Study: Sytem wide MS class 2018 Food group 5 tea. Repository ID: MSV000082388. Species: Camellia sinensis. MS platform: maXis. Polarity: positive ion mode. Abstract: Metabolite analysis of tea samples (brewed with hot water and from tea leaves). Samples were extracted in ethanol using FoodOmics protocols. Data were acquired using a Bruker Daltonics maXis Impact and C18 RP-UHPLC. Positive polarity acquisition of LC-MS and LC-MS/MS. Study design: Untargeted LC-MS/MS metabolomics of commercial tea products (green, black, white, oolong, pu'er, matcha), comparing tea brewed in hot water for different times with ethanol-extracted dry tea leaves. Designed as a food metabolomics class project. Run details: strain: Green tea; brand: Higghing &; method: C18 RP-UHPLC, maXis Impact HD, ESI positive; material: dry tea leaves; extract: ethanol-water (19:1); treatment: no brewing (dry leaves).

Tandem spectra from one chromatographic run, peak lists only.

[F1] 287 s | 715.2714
MZ: 139.039 151.039 153.019 163.038 175.108 221.117 222.121 233.119 319.084 371.149
I: 95.07 16.02 11.20 28.81 19.76 100.00 15.64 21.66 11.38 14.53

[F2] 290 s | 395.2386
MZ: 209.112 225.111 226.114 227.088 228.089 393.226 395.239
I: 8.18 19.35 5.14 39.72 6.16 23.68 100.00

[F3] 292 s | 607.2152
MZ: 139.037 151.040 273.148 395.115 410.134 411.140 428.148 527.336 605.288 607.218
I: 8.59 8.06 7.77 15.66 56.64 8.83 7.89 9.00 8.71 100.00

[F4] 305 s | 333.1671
MZ: 168.005 225.109 301.035 315.051 315.161 316.058 317.061 331.079 333.167
I: 4.43 8.37 10.19 9.20 3.85 34.28 6.26 9.24 100.00

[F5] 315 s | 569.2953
MZ: 123.044 123.079 123.115 181.087 407.249 567.315 569.294
I: 3.90 3.26 4.80 3.47 3.99 11.49 100.00

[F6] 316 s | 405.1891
MZ: 163.073 164.073 181.086 203.065 209.115 225.110 226.113 239.095 405.189
I: 11.46 2.72 3.24 3.83 4.30 100.00 10.55 3.74 5.99

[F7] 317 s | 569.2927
MZ: 566.300 566.348 567.318 569.294
I: 4.14 2.80 9.24 100.00

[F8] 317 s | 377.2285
MZ: 195.089 209.115 227.088 235.128 375.213 377.231
I: 14.01 9.60 9.53 9.60 20.30 100.00

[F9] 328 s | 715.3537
MZ: 139.039 184.074 225.110 391.207 553.297 713.335 713.428 715.352
I: 3.16 5.99 5.82 3.13 4.22 5.11 3.13 100.00

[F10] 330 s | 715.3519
MZ: 273.179 347.098 351.217 375.210 553.300 554.288 713.336 715.353
I: 2.31 2.20 2.67 4.74 7.14 3.12 8.39 100.00

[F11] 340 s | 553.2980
MZ: 135.117 184.073 259.078 331.099 409.208 443.224 550.306 550.349 551.315 553.298
I: 2.47 2.95 2.56 2.44 2.56 5.36 4.13 2.83 12.10 100.00

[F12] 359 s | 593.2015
MZ: 139.038 151.037 153.018 163.039 191.070 205.086 273.149 285.149 423.179 591.315
I: 100.00 18.25 40.33 25.07 12.52 12.30 30.93 13.48 14.00 21.86

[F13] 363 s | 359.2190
MZ: 95.086 121.060 133.026 147.044 204.137 212.104 231.096 290.153 357.206 359.220
I: 4.29 6.05 19.68 4.45 8.47 4.23 4.34 6.54 8.36 100.00

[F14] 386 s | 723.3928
MZ: 184.073 335.216 373.199 374.202 375.216 377.232 429.173 535.292 705.394 723.392
I: 6.35 4.02 100.00 29.54 6.12 7.95 7.34 4.88 4.91 61.87

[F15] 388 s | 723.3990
MZ: 184.072 373.199 374.200 375.209 377.228 429.160 705.382 720.403 721.396 723.393
I: 10.54 100.00 23.86 6.22 17.00 4.87 3.98 7.56 12.23 25.76

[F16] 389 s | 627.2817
MZ: 289.143 337.103 507.241 542.007 567.261 568.264 624.035 625.039 625.257 627.282
I: 1.69 1.73 2.81 1.73 13.98 9.64 13.45 3.46 2.53 100.00

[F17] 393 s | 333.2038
MZ: 105.069 109.100 121.100 123.116 149.095 151.112 165.086 333.203
I: 4.19 3.67 6.99 14.05 5.31 7.75 9.70 100.00

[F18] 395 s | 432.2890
MZ: 131.048 172.114 200.142 280.133 284.238 294.148 295.159 348.198 349.200 432.290
I: 6.38 2.84 5.48 2.93 13.46 10.14 3.17 22.28 6.35 100.00

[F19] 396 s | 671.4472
MZ: 331.186 333.200 333.236 334.210 359.219 361.236 362.238 363.236 375.216 669.363
I: 26.37 25.37 13.01 6.34 5.93 100.00 30.27 5.66 6.41 5.53

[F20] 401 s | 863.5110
MZ: 131.049 184.070 349.197 535.287 536.295 570.301 859.484 860.494 861.496 863.514
I: 2.95 11.71 1.79 5.55 1.84 1.82 6.82 6.96 60.35 100.00

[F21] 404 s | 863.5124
MZ: 184.071 535.290 567.276 569.265 569.297 570.303 859.482 860.483 861.500 863.513
I: 7.50 9.03 3.93 2.90 4.21 2.75 13.89 13.84 100.00 97.46

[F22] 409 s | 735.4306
MZ: 184.073 441.208 442.213 535.292 536.286 732.442 733.362 733.418 735.430
I: 6.17 11.76 3.35 7.54 3.10 4.07 3.25 8.62 100.00

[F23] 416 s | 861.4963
MZ: 184.073 535.291 857.466 858.467 859.480 861.498
I: 27.56 8.31 11.61 21.41 100.00 81.69

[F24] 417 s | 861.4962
MZ: 184.074 535.285 551.290 857.466 858.468 859.481 861.495
I: 28.22 5.06 4.42 25.59 33.15 100.00 76.22

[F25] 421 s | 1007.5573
MZ: 518.318 1003.475 1004.537 1005.538 1007.556
I: 4.91 4.84 6.37 12.24 100.00

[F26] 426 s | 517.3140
MZ: 165.088 184.073 207.099 347.218 349.197 350.204 375.214 376.214 515.337 517.314
I: 6.24 5.65 5.68 4.25 16.11 4.11 30.30 9.06 40.77 100.00

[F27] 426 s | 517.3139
MZ: 135.116 165.087 184.070 347.219 349.198 350.203 375.214 376.216 515.333 517.313
I: 3.21 5.87 2.96 6.93 12.08 3.97 29.61 9.89 35.01 100.00

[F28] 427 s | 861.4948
MZ: 184.074 313.275 335.258 497.312 517.308 551.271 552.284 858.477 859.485 861.498
I: 9.45 3.90 4.24 3.80 3.90 5.36 4.68 9.94 22.66 100.00

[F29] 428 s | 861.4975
MZ: 184.071 271.159 535.292 551.282 857.477 858.468 858.549 859.481 861.496
I: 14.83 4.66 4.32 8.00 5.30 7.07 4.47 39.23 100.00

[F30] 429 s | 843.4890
MZ: 171.103 184.073 185.077 291.196 313.272 535.286 549.269 840.482 841.480 843.488
I: 2.82 48.93 4.95 5.30 3.63 8.96 3.35 7.32 5.65 100.00

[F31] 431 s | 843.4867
MZ: 184.073 291.189 335.253 365.231 535.287 545.336 549.266 840.437 841.483 843.486
I: 56.25 4.34 4.87 4.39 8.63 6.03 6.51 4.87 6.95 100.00

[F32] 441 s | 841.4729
MZ: 184.073 267.159 313.278 335.261 381.234 535.279 536.289 547.265 839.487 841.471
I: 23.43 3.74 4.01 7.39 3.65 8.33 3.38 5.48 4.72 100.00

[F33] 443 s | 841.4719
MZ: 184.074 185.083 273.184 335.259 535.287 547.253 617.513 659.456 839.463 841.472
I: 19.54 4.44 4.29 6.41 6.96 5.23 3.81 3.58 5.19 100.00

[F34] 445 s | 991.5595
MZ: 697.333 698.351 991.560
I: 5.76 3.58 100.00

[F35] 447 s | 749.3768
MZ: 184.073 211.094 313.271 353.267 359.213 523.362 524.361 579.271 747.425 749.376
I: 14.23 6.27 7.84 6.14 8.78 100.00 36.23 6.33 9.16 20.13

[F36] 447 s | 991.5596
MZ: 697.359 987.549 988.579 989.518 989.589 991.559
I: 4.32 4.79 6.30 8.28 7.87 100.00

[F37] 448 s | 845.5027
MZ: 184.073 291.199 313.279 365.233 529.352 535.285 617.511 842.418 843.487 845.503
I: 37.55 4.09 6.07 6.03 4.69 3.85 4.90 3.16 21.13 100.00

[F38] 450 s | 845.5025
MZ: 184.071 273.185 313.273 403.244 535.285 551.281 591.233 617.518 843.488 845.504
I: 7.02 3.20 10.03 3.90 6.83 3.66 7.67 2.85 8.01 100.00

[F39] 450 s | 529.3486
MZ: 225.106 359.222 361.236 365.195 385.237 526.328 527.334 529.350
I: 7.59 9.30 15.17 7.90 4.42 6.44 52.20 100.00

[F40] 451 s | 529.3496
MZ: 207.097 225.108 359.218 361.237 365.195 366.196 385.237 526.324 527.333 529.349
I: 6.89 10.03 11.57 29.17 6.96 6.42 23.74 7.76 63.09 100.00

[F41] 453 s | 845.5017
MZ: 184.075 275.202 313.275 365.227 535.288 536.287 551.279 587.465 843.497 845.503
I: 5.98 2.89 3.55 2.01 6.42 2.18 3.32 2.47 6.53 100.00

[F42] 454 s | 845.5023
MZ: 184.072 273.183 313.273 333.201 535.284 536.305 551.283 617.512 843.486 845.503
I: 5.47 2.04 2.51 2.53 6.84 1.97 3.97 2.10 10.93 100.00

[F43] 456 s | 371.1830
MZ: 163.075 164.079 181.085 203.068 283.269
I: 100.00 16.24 9.11 21.03 5.55

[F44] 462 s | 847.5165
MZ: 184.070 275.199 313.274 365.229 519.296 520.297 843.489 844.492 845.505 847.518
I: 10.42 6.69 24.71 8.11 7.93 5.96 9.14 27.76 74.07 100.00

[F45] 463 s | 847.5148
MZ: 273.184 275.199 313.273 367.248 519.293 569.295 843.490 844.486 845.501 847.517
I: 5.58 5.58 14.65 4.50 11.59 4.61 7.19 15.52 60.89 100.00

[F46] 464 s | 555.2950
MZ: 203.071 207.099 209.109 373.202 375.213 376.220 389.195 391.209 555.290
I: 8.55 5.03 5.47 5.35 100.00 23.14 8.36 5.03 6.29

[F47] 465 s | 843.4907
MZ: 184.070 275.202 313.276 335.261 519.300 567.283 569.290 617.507 841.515 843.493
I: 19.69 20.34 24.07 18.15 25.49 26.64 32.57 16.21 22.66 100.00

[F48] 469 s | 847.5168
MZ: 184.070 275.197 313.276 519.294 843.488 844.490 845.505 847.520
I: 14.64 5.46 6.15 5.46 8.84 14.29 100.00 60.89

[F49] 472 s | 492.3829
MZ: 340.229 354.244 408.291 489.349 492.383
I: 12.15 4.88 21.20 5.08 100.00

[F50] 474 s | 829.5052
MZ: 184.074 535.290 645.468 769.490 827.505 829.506
I: 26.76 10.79 6.29 3.89 5.32 100.00

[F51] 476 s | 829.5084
MZ: 184.072 535.289 536.289 537.289 829.508
I: 20.39 13.04 4.89 3.64 100.00

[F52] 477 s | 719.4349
MZ: 441.207 519.296 716.410 717.435 719.431
I: 6.00 16.94 5.34 13.98 100.00

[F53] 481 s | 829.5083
MZ: 107.083 184.074 273.193 313.270 535.288 536.290 573.484 827.449 827.501 829.510
I: 2.61 21.64 2.64 2.87 13.22 5.48 2.68 3.19 5.42 100.00

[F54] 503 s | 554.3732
MZ: 551.342 554.372
I: 8.26 100.00

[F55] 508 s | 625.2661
MZ: 393.970 455.986 475.992 477.989 538.256 540.006 558.016 622.029 623.032 625.270
I: 3.42 3.25 3.12 6.15 3.46 12.38 5.35 100.00 26.54 6.13

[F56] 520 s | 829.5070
MZ: 95.086 184.075 239.233 313.273 519.288 551.272 573.485 574.488 829.508
I: 6.34 7.51 4.74 8.00 10.83 4.74 67.38 29.59 100.00

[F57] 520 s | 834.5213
MZ: 95.085 313.276 335.264 573.488 574.489 575.496 830.514 831.496 831.533 832.506
I: 3.47 5.68 4.86 100.00 27.93 16.87 7.85 4.25 5.33 4.25

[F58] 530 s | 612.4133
MZ: 539.245 609.271 612.414
I: 5.63 4.51 100.00

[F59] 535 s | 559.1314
MZ: 559.132 559.412 559.514
I: 100.00 7.59 5.51

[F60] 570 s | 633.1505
MZ: 633.151
I: 100.00

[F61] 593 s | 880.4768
MZ: 286.989 305.980 547.232 577.522 578.519 579.262 606.247 607.255 608.258 880.482
I: 12.99 29.71 19.51 18.01 8.14 9.46 18.41 100.00 20.83 18.41

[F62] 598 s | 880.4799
MZ: 286.994 305.980 547.232 577.521 578.520 606.246 607.255 608.255 857.560 880.483
I: 12.48 38.72 22.07 10.86 7.34 14.69 100.00 19.97 6.81 17.87

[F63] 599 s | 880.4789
MZ: 286.991 305.980 306.980 547.235 577.523 578.524 606.248 607.255 608.255 880.481
I: 18.48 23.58 8.01 10.99 13.76 7.18 10.34 100.00 13.76 15.15

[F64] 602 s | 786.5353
MZ: 125.001 184.073 185.077 194.998 198.976 591.498 613.475 783.568 784.581 786.542
I: 4.40 100.00 6.95 4.50 6.08 8.39 4.16 4.23 9.10 25.51

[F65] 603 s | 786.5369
MZ: 125.000 184.073 185.075 591.500 592.505 782.855 783.540 783.570 784.575 786.537
I: 3.34 100.00 8.10 7.39 2.67 2.19 4.30 4.46 4.86 13.35

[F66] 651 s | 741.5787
MZ: 317.875 331.191 333.203 334.211 335.222 739.558 741.581
I: 5.16 15.48 66.02 12.07 8.36 14.17 100.00

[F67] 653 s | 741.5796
MZ: 331.189 333.205 334.205 335.225 739.561 741.579
I: 4.24 58.94 10.78 3.56 14.26 100.00

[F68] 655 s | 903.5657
MZ: 537.252 538.255 565.243 566.249 607.253 625.267 626.269 885.552 886.554 903.566
I: 15.89 38.77 33.62 15.89 17.38 81.05 41.82 25.32 16.50 100.00

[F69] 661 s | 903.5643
MZ: 537.249 538.256 565.248 607.254 624.260 625.264 626.269 885.549 886.554 903.564
I: 16.93 42.99 31.08 14.21 14.18 92.68 40.31 17.25 13.45 100.00

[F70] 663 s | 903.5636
MZ: 537.250 538.256 565.245 566.247 607.254 625.266 626.269 885.556 886.561 903.564
I: 15.81 38.43 32.03 17.26 22.19 88.87 43.43 23.18 13.76 100.00

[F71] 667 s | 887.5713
MZ: 531.239 549.249 591.261 592.267 607.259 608.264 609.270 610.277 870.567 887.569
I: 8.65 10.41 100.00 39.99 8.96 20.79 45.75 18.84 8.54 30.10

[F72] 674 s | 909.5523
MZ: 537.231 538.231 555.238 581.214 587.271 588.269 613.245 631.253 632.259 909.555
I: 20.48 14.09 22.64 14.64 11.38 9.27 11.97 100.00 42.50 74.66

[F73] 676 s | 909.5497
MZ: 537.229 555.236 556.240 581.218 587.269 613.243 631.253 632.256 633.259 909.552
I: 17.88 23.71 9.66 10.93 10.98 19.35 100.00 41.06 6.36 90.67

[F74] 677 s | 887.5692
MZ: 531.239 549.248 559.233 591.261 592.264 608.264 609.270 610.274 869.560 887.570
I: 10.64 10.03 8.85 100.00 45.51 16.59 51.95 21.30 9.53 27.76

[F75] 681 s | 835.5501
MZ: 226.950 557.253 558.256 559.273 835.549
I: 5.49 100.00 37.35 12.59 20.73

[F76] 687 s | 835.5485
MZ: 317.880 483.214 557.251 558.256 559.260 835.547
I: 2.51 4.38 100.00 48.90 9.14 26.51

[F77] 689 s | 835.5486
MZ: 226.948 483.214 557.252 558.255 559.253 835.553
I: 3.12 4.24 100.00 43.43 8.39 21.81

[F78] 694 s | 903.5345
MZ: 226.952 557.253 558.257 559.259 579.236 580.245 835.550 835.645 836.556 837.549
I: 5.40 100.00 35.84 8.19 16.81 4.44 40.11 4.67 26.10 8.19

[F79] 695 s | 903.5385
MZ: 557.252 558.257 559.265 579.230 631.251 835.550 836.552 837.553 857.531 858.528
I: 100.00 47.41 7.66 14.01 8.97 50.20 32.18 8.83 9.33 11.22

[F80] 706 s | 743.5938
MZ: 295.897 317.879 333.202 335.219 336.224 337.239 740.564 741.447 741.585 743.594
I: 5.78 5.29 26.71 47.24 5.11 8.22 5.66 5.36 38.89 100.00

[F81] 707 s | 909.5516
MZ: 537.228 581.217 587.264 599.230 613.236 631.253 632.255 633.259 743.596 909.551
I: 6.25 14.67 5.52 5.97 5.84 100.00 45.00 9.67 3.86 93.55

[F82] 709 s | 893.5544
MZ: 539.242 540.244 541.252 610.272 611.276 615.258 616.260 889.576 890.572 893.556
I: 100.00 39.89 8.51 9.97 13.01 23.66 10.72 11.16 7.04 29.32

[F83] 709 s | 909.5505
MZ: 555.239 556.229 581.213 582.220 588.269 613.238 631.252 632.255 633.257 909.549
I: 9.27 5.51 18.96 7.42 6.12 6.76 100.00 54.25 10.71 90.87

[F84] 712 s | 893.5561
MZ: 539.242 540.246 541.248 583.231 614.251 615.257 616.262 893.556
I: 100.00 39.70 5.44 3.42 3.38 23.08 9.24 34.30

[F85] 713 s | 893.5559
MZ: 539.242 540.246 541.248 583.228 614.249 615.258 616.260 893.556
I: 100.00 39.75 7.80 3.49 3.79 24.62 9.50 29.39

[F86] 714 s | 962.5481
MZ: 539.242 540.246 561.222 605.209 615.261 616.264 893.558 894.558 895.562 915.534
I: 100.00 30.27 13.81 9.51 43.70 17.44 87.60 37.52 16.10 22.47

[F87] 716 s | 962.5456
MZ: 539.242 540.243 561.228 615.256 616.265 893.555 894.556 895.565 915.537 916.540
I: 100.00 31.69 8.06 42.65 10.18 83.30 37.45 13.60 18.35 10.91

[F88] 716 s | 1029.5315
MZ: 539.242 540.248 541.251 615.255 616.261 893.557 894.559 895.565 896.566 937.513
I: 100.00 39.60 4.71 41.58 18.51 86.18 72.36 15.36 5.52 6.65

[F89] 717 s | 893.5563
MZ: 539.242 540.245 541.247 583.233 614.249 615.258 616.260 617.264 893.558
I: 100.00 38.55 6.60 3.13 3.87 25.20 11.90 2.41 31.25

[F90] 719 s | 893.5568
MZ: 539.242 540.245 541.247 583.230 614.250 615.258 616.260 893.557
I: 100.00 40.48 6.73 3.70 3.54 27.22 11.69 32.81

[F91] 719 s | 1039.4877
MZ: 533.251 534.255 592.268 593.277 594.276 871.574 872.578 873.578 874.577
I: 9.66 5.99 13.27 30.54 9.45 100.00 72.95 16.56 4.99

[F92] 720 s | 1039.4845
MZ: 533.253 534.253 592.273 593.277 594.284 871.573 872.578 873.577 874.599 1037.667
I: 10.93 3.90 9.83 20.37 8.60 100.00 55.71 18.30 4.11 3.39

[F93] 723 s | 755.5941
MZ: 184.072 317.208 317.876 318.212 560.523 752.515 755.595
I: 25.88 100.00 5.38 24.52 4.83 5.51 91.02

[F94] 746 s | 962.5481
MZ: 539.243 540.243 615.259 616.262 637.246 893.555 894.557 895.562 915.536 916.541
I: 70.12 14.76 50.15 13.66 9.95 100.00 45.39 19.40 17.08 11.61

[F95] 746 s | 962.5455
MZ: 539.242 540.245 615.255 616.260 637.239 893.557 894.557 895.565 915.534 916.526
I: 68.12 23.12 47.68 20.34 9.80 100.00 55.13 21.35 15.19 9.94

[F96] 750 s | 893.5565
MZ: 539.241 540.245 541.249 583.233 584.233 614.248 615.256 616.261 617.264 893.555
I: 100.00 39.09 6.69 4.38 2.93 3.11 48.36 16.98 4.38 60.74

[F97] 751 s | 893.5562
MZ: 539.242 540.245 541.244 583.236 584.233 615.257 616.259 617.265 725.580 893.556
I: 100.00 38.16 6.41 3.82 3.00 41.63 16.50 4.32 3.09 56.35

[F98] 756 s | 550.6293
MZ: 298.343 550.630
I: 4.33 100.00

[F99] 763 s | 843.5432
MZ: 503.243 504.250 521.266 522.254 564.234 565.244 566.245 567.248 843.546
I: 50.34 17.27 7.83 4.44 5.83 100.00 32.84 7.89 14.33

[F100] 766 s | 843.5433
MZ: 503.244 504.248 505.247 521.253 522.254 564.236 565.243 566.247 567.252 843.547
I: 45.68 14.78 3.41 9.94 2.97 4.45 100.00 44.70 8.92 14.79

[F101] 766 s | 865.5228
MZ: 499.251 543.247 587.227 588.232 589.235 605.243 865.524
I: 4.37 4.43 100.00 36.65 11.77 7.39 37.01

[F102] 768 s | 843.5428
MZ: 503.243 504.247 505.250 521.258 522.257 564.236 565.245 566.248 567.247 843.544
I: 47.17 19.51 4.52 10.79 4.29 3.70 100.00 45.00 9.37 18.57

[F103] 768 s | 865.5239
MZ: 173.990 499.245 543.243 587.226 588.228 589.226 605.234 731.594 865.529
I: 3.99 4.09 5.26 100.00 37.92 6.38 4.04 4.09 32.91

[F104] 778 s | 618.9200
MZ: 289.946 368.946 393.969 455.988 477.988 540.007 558.016 616.593
I: 19.60 16.52 16.88 29.22 43.92 100.00 43.38 16.70
